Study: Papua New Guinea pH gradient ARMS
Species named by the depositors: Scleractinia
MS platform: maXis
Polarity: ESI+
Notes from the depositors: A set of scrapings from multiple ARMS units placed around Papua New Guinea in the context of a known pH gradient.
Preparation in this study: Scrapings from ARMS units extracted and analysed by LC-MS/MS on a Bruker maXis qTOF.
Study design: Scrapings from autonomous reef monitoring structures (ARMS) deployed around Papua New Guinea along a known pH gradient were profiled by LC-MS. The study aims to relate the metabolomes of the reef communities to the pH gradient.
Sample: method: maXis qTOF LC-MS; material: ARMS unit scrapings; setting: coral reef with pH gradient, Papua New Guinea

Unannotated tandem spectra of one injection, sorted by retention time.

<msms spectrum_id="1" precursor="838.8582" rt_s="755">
<mass>158.9765 226.9746 227.9782 294.9687 362.9624 430.9583 432.9609 498.9509 566.9456 567.9605 634.9398 702.9414 703.9246 770.9394</mass>
<I>13 23 9 8 28 100 6 53 70 11 29 52 7 8</I>
</msms>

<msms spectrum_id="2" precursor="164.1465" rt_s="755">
<mass>103.0608 105.0668 107.0838 120.0901 121.1008 125.0923 134.1095 135.1169 136.1170 146.1071 147.1024 147.1192 148.1281 149.1358</mass>
<I>18 16 13 11 32 10 100 95 16 20 14 10 12 34</I>
</msms>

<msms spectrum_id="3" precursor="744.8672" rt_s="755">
<mass>158.9796 226.9741 362.9622 401.9837 404.9503 430.9524 469.9777 472.9489 474.9905 498.9537 537.9630 540.9561 608.9354 651.9335</mass>
<I>33 100 29 35 49 23 47 63 27 26 22 23 21 21</I>
</msms>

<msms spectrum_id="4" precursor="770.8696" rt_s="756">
<mass>158.9917 226.9915 227.9938 228.9969 294.9917 362.9917 363.9939 430.9893 431.9914 432.9995 498.9900 566.9827 634.9937 702.9790</mass>
<I>8 100 6 3 14 70 5 48 3 4 16 5 4 6</I>
</msms>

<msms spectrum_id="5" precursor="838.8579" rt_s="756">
<mass>158.9919 226.9914 294.9928 362.9907 363.9965 430.9909 431.9957 498.9886 500.0021 566.9898 567.9861 634.9958 702.9874 770.9831</mass>
<I>6 61 14 52 10 100 8 19 6 21 5 8 11 7</I>
</msms>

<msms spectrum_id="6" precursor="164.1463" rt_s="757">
<mass>103.0704 120.1031 125.8574 134.1193 135.1270 137.1391 139.8680 146.1250 147.1132 148.1371 149.1426 150.1536 151.0281 151.1235</mass>
<I>12 30 10 82 100 4 13 7 9 27 27 8 8 14</I>
</msms>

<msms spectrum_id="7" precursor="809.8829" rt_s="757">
<mass>158.9926 226.9920 266.0070 294.9875 334.0102 336.9894 352.9750 362.9797 402.0111 404.9871 430.9975 470.0003 472.9780 718.9799</mass>
<I>49 100 48 20 23 30 24 20 24 23 26 28 26 30</I>
</msms>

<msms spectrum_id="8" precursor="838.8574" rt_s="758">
<mass>158.9951 173.1120 227.0000 228.0005 295.0011 353.3435 363.0046 364.0066 431.0043 432.0048 499.0081 567.0082 635.0090 771.0177</mass>
<I>9 7 64 5 21 5 67 5 100 10 36 20 13 11</I>
</msms>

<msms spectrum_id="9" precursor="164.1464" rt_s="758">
<mass>93.0872 107.0916 120.1052 121.1142 123.9113 134.1232 135.1321 136.1345 137.1163 146.1257 147.1114 148.1443 149.1520 150.1480</mass>
<I>12 12 41 15 6 100 82 6 6 10 13 18 25 14</I>
</msms>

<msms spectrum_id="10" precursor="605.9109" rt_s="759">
<mass>130.0126 158.9967 200.9935 216.9711 226.9986 266.0167 277.1956 334.0324 337.0008 359.2235 363.0134 393.3737 405.0054 406.9987</mass>
<I>21 27 100 32 86 45 18 16 37 15 19 18 20 15</I>
</msms>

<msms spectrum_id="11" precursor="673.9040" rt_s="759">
<mass>90.9963 158.9964 198.0157 200.9928 226.9995 266.0208 295.0007 296.0009 336.9985 353.1755 363.0062 368.9383 402.0159 448.0050</mass>
<I>35 49 18 57 100 54 31 18 54 17 22 15 26 29</I>
</msms>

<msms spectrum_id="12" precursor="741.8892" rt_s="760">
<mass>130.0130 159.0000 193.1335 200.9972 227.0001 243.9922 266.0188 336.9961 342.9823 381.3771 402.0230 405.0061 431.0061 470.0206</mass>
<I>25 39 16 43 100 21 52 59 16 22 29 21 17 24</I>
</msms>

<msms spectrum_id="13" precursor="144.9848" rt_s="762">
<mass>103.9797 104.1222 105.9623 105.9806 121.9942 123.0010 123.9255 123.9935 131.9931 133.9877</mass>
<I>21 3 9 7 100 9 5 12 28 21</I>
</msms>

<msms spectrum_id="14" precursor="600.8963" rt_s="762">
<mass>159.0001 227.0055 228.0126 255.1731 295.0089 336.2668 363.0123 364.0108 431.0169 432.0266 499.0287 567.0322 597.6517 598.5327</mass>
<I>42 100 16 9 21 8 53 14 61 8 13 13 8 15</I>
</msms>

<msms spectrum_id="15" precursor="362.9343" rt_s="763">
<mass>90.9977 123.0096 159.0018 187.1333 201.1223 227.0120 230.1205 242.1146 244.1761 300.2137 325.1958 344.3169 361.0282 361.2703</mass>
<I>35 10 100 12 11 32 7 12 13 14 8 12 9 8</I>
</msms>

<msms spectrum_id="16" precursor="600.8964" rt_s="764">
<mass>159.0029 227.0088 228.0109 260.9743 295.0188 338.0155 340.2478 363.0186 399.2817 431.0237 432.0203 499.0248 500.0641 567.0397</mass>
<I>32 100 10 7 18 7 7 25 7 57 10 8 7 13</I>
</msms>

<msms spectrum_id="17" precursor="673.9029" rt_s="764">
<mass>130.0184 150.1678 198.0236 201.0027 227.0097 242.9863 264.9897 266.0313 295.0115 337.0087 363.0157 431.0182 436.0087 447.0081</mass>
<I>23 26 31 81 100 18 21 82 20 41 18 21 20 19</I>
</msms>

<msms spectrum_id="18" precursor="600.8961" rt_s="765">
<mass>90.9975 132.1241 159.0054 216.9723 227.0121 228.0121 295.0112 363.0223 376.4326 409.2692 431.0339 432.0362 433.0240 499.0363</mass>
<I>5 5 28 5 100 5 9 23 5 5 27 5 7 6</I>
</msms>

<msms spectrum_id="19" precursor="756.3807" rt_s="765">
<mass>159.0069 227.0122 266.0319 267.0374 312.0238 337.0110 351.2451 363.0303 405.0172 413.3747 431.0280 450.0291 473.0325 753.8641</mass>
<I>51 100 48 19 16 31 20 31 19 16 66 17 27 17</I>
</msms>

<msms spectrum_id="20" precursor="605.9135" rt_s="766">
<mass>127.1450 159.0081 198.0242 201.0091 227.0173 244.0158 266.0399 361.3006 363.0329 367.0134 379.0096 385.3382 431.0325 473.0363</mass>
<I>15 23 30 100 63 18 47 20 17 17 21 15 28 16</I>
</msms>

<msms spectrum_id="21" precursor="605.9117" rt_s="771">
<mass>106.9870 159.0165 198.0405 201.0175 227.0305 266.0477 267.0540 298.0855 305.2941 327.3463 337.0401 353.2061 362.2642 603.6061</mass>
<I>19 38 15 100 54 57 17 18 17 16 33 18 19 17</I>
</msms>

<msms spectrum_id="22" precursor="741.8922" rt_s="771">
<mass>159.0178 201.0181 227.0258 243.0023 266.0502 267.0592 297.0691 337.0353 363.0448 367.0383 402.0643 405.0436 431.0612 611.0821</mass>
<I>21 28 92 27 100 36 21 56 35 20 30 50 28 19</I>
</msms>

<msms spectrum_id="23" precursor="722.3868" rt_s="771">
<mass>159.0213 201.0234 227.0263 228.0284 363.0488 379.0383 382.0383 402.0863 402.3338 431.0596 448.0482 499.0592 538.0896 567.0776</mass>
<I>23 15 100 22 58 20 16 15 15 34 24 19 15 27</I>
</msms>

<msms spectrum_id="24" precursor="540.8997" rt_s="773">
<mass>106.9842 130.0343 135.0470 159.0231 198.0491 201.0269 226.1231 227.0333 240.0525 266.0521 305.2793 311.0379 395.3182 500.4486</mass>
<I>9 20 12 43 17 100 12 42 11 18 11 9 13 12</I>
</msms>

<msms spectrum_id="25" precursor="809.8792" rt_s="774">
<mass>159.0212 201.0217 227.0351 243.0037 266.0561 337.0522 363.0598 402.0883 403.1148 405.0701 431.0753 439.0129 473.0799 499.0693</mass>
<I>28 30 100 24 48 51 57 36 20 30 26 18 37 24</I>
</msms>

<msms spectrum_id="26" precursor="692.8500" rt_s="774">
<mass>159.0224 201.0246 217.0033 227.0343 231.0164 295.0388 353.0189 355.0078 356.0324 367.3398 421.0407 431.0708 503.0704 571.0984</mass>
<I>27 15 24 100 21 13 38 18 15 13 15 20 20 13</I>
</msms>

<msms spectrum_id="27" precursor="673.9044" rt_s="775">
<mass>130.0400 159.0225 201.0273 227.0376 243.0233 266.0650 267.0697 333.4004 337.0528 363.0636 444.0601 499.1125 593.0782 649.0053</mass>
<I>15 27 59 67 16 100 27 16 38 38 16 16 26 15</I>
</msms>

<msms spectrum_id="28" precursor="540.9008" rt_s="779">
<mass>119.0538 130.0462 159.0304 160.0427 175.0111 201.0379 223.2281 227.0483 266.0709 269.0726 307.0610 321.0047 339.0739 431.3788</mass>
<I>14 29 27 16 15 100 18 55 24 18 14 17 19 20</I>
</msms>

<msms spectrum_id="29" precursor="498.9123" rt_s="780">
<mass>91.0155 159.0332 160.0363 177.0528 227.0519 228.0537 235.2350 295.0701 299.0465 397.4420</mass>
<I>15 100 3 3 94 4 4 3 6 3</I>
</msms>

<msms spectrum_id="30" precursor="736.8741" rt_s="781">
<mass>159.0355 227.0549 295.0726 363.0936 431.1091 432.1071 499.1270 567.1528 567.2579 568.1517 635.1575 703.1887 704.1863 733.9118</mass>
<I>22 100 11 14 43 6 20 11 6 7 14 21 7 7</I>
</msms>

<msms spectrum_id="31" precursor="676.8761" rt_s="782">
<mass>201.0445 227.0583 266.0934 269.0793 337.0831 363.0863 404.1154 405.1035 431.1090 451.4920 454.3601 471.1501 473.1175 515.1398</mass>
<I>12 26 13 13 100 19 12 46 34 13 12 17 28 13</I>
</msms>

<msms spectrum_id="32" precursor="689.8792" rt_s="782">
<mass>130.0431 201.0437 227.0557 337.0839 353.0558 363.0900 421.0749 422.0947 431.1099 437.3875 489.0995 541.1356 567.1536 619.8099</mass>
<I>15 22 100 21 34 25 28 19 31 28 23 28 24 19</I>
</msms>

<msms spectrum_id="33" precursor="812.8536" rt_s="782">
<mass>107.0046 202.0482 227.0558 243.0400 295.0616 431.1049 470.1364 473.1149 473.1701 499.1300 541.1269 609.1744 771.2158 772.1914</mass>
<I>24 16 100 27 19 36 22 24 17 18 41 37 27 17</I>
</msms>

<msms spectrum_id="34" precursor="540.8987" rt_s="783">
<mass>107.0001 130.0483 131.0436 159.0387 193.1754 201.0473 221.1526 226.7591 227.0581 228.0620 243.0414 266.0882 270.1181 407.3817</mass>
<I>17 49 16 75 17 100 16 14 55 14 21 22 18 15</I>
</msms>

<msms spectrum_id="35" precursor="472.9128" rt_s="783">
<mass>135.0661 159.0390 201.0496 202.0542 222.0802 227.0578 263.2621 267.2565 269.0787 311.0546 397.4862 411.1915 442.4255 457.4659</mass>
<I>28 83 100 27 27 32 27 25 27 26 31 20 23 23</I>
</msms>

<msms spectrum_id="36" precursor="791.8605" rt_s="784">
<mass>159.0405 215.7507 227.0582 227.1040 271.1006 363.1020 384.0561 431.1232 499.1354 521.2040 567.1575 677.1765 677.6901 745.1915</mass>
<I>48 16 100 16 15 18 18 28 23 16 26 18 15 24</I>
</msms>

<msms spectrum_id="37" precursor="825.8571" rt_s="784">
<mass>159.0390 227.0613 228.0650 276.3371 337.0877 363.0883 431.1206 470.1428 489.1023 499.1360 538.1735 567.1573 609.1580 625.1577</mass>
<I>20 100 12 12 13 30 46 13 12 15 21 12 13 20</I>
</msms>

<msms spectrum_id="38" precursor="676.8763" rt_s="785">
<mass>108.0173 159.0394 201.0529 227.0627 266.0960 271.1114 311.0560 337.0915 363.1025 405.1149 431.1228 473.1320 541.1530 567.1655</mass>
<I>16 25 45 83 28 16 27 100 38 71 19 49 27 28</I>
</msms>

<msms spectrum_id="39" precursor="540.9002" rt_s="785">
<mass>109.0002 130.0527 135.0695 159.0412 198.0816 201.0512 222.0748 222.0955 227.0604 243.0374 266.0932 269.0830 307.1013 495.4252</mass>
<I>14 20 16 59 13 100 13 14 49 14 16 14 13 14</I>
</msms>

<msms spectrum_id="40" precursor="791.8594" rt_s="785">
<mass>159.0404 227.0609 228.0655 266.0851 337.0874 363.1013 365.1078 405.0971 431.1248 470.1650 518.1521 567.1614 609.1761 635.1766</mass>
<I>48 100 18 22 16 69 16 19 29 20 17 19 19 19</I>
</msms>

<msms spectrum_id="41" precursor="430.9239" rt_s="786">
<mass>91.0231 159.0441 160.0488 227.0655 228.0734</mass>
<I>12 100 7 32 4</I>
</msms>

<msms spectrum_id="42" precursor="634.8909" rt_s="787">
<mass>159.0464 227.0700 295.0928 363.1158 431.1399</mass>
<I>18 100 6 12 4</I>
</msms>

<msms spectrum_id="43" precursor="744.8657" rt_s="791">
<mass>175.0232 201.0493 227.0645 243.0418 295.0878 337.0919 379.0822 405.1176 431.1289 447.0918 473.1347 499.1475 541.1569 703.2037</mass>
<I>25 22 100 28 22 48 20 31 27 23 99 20 57 22</I>
</msms>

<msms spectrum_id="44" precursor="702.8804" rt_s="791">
<mass>159.0235 227.0377 228.0407 295.0506 363.0642 364.0652 431.0761 499.0871</mass>
<I>14 100 5 10 33 4 15 5</I>
</msms>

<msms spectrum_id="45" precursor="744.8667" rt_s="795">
<mass>106.9717 200.9962 226.9996 288.9828 336.9987 337.9917 359.0054 363.0019 398.9763 405.0013 408.9694 431.0084 472.9987 474.0126</mass>
<I>15 100 65 35 44 23 16 46 24 20 17 30 27 18</I>
</msms>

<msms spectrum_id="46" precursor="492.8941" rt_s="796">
<mass>90.9843 144.0934 158.9816 174.9519 220.9575 221.9648 226.9687 254.9702 282.9305 288.9521 304.9425 306.9617 350.9308 484.8975</mass>
<I>15 12 14 9 100 15 22 12 10 83 12 11 16 10</I>
</msms>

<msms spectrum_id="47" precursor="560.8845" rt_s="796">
<mass>90.9824 220.9567 221.9385 222.9497 226.9759 238.9662 262.9483 271.1836 272.9793 288.9521 289.9543 350.9331 370.9301 418.9279</mass>
<I>8 47 7 9 18 7 9 7 7 100 11 10 7 10</I>
</msms>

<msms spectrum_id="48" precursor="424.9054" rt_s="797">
<mass>90.9780 101.0331 158.9579 186.9212 194.9415 214.9141 220.9320 222.9321 226.9377 232.9238 250.9275 265.0372 288.9233 338.9012</mass>
<I>15 18 24 16 15 34 100 15 15 29 17 19 23 19</I>
</msms>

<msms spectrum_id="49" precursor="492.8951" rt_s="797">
<mass>90.9749 107.9698 158.9616 192.9221 214.9082 220.9322 221.9351 226.9511 256.9052 288.9178 300.8944 347.0724 350.8961 418.8665</mass>
<I>11 10 13 11 10 100 16 19 11 29 10 10 13 12</I>
</msms>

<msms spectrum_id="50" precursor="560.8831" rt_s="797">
<mass>216.9202 220.9339 226.9464 243.9352 268.9395 272.9492 280.1508 288.9207 290.9231 300.9117 301.0083 414.8704 427.1059 518.9973</mass>
<I>12 70 23 12 13 13 12 100 13 18 12 12 12 14</I>
</msms>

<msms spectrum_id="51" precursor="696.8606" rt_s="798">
<mass>174.9404 226.9499 278.8953 288.9199 300.8909 354.8857 392.9039 419.8772 424.8899 428.8557 559.6959 570.8628 612.8093 686.7926</mass>
<I>12 20 10 100 10 10 9 9 23 13 9 13 11 11</I>
</msms>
